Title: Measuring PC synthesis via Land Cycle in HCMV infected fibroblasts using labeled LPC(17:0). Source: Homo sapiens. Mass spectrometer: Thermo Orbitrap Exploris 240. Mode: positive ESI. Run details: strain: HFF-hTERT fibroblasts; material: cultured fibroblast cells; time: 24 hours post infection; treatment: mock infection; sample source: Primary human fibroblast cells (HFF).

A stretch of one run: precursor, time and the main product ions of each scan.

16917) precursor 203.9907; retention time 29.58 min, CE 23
58.9485: 140
67.0213: 122
203.9905: 1000

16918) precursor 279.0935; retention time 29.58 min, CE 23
85.7870: 324
113.3902: 265
151.0247: 304
191.4104: 312
279.0933: 1000

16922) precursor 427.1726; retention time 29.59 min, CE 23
85.8704: 151
192.0912: 166
313.8355: 186
427.1724: 1000

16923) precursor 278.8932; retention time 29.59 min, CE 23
85.9004: 860
126.1549: 981
263.8370: 1000

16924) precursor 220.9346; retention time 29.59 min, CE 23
52.3536: 193
53.8143: 215
54.3670: 207
56.8772: 218
64.2901: 208
67.2131: 196
73.8359: 193
90.9767: 1000
107.3777: 199
117.6505: 192

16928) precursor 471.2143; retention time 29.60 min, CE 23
107.9350: 246
119.8440: 261
230.7545: 292
295.8171: 321
312.1943: 304
321.8589: 303
363.9276: 241
398.2623: 251
471.2142: 1000

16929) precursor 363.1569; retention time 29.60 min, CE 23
187.8024: 169
233.0544: 321
267.0360: 160
363.1561: 1000

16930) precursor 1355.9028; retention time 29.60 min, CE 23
153.8280: 738
305.1631: 667
630.2526: 781
676.3194: 1000
713.9910: 807
953.8890: 729

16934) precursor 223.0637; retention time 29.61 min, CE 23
58.0694: 163
58.0766: 163
150.8116: 179
223.0638: 1000

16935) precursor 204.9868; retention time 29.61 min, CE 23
57.0038: 104
88.9783: 215
137.1706: 103
204.9869: 1000

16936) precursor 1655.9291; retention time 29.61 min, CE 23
163.6966: 1000
174.1113: 890
199.5705: 827
257.5656: 812
581.7656: 880
598.6677: 963
621.6473: 838

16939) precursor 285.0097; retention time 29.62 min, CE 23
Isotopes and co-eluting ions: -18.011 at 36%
56.0226: 757
88.9783: 1000
120.1042: 695
179.9640: 681
229.1006: 707
239.7339: 797
239.9289: 706
250.1018: 767
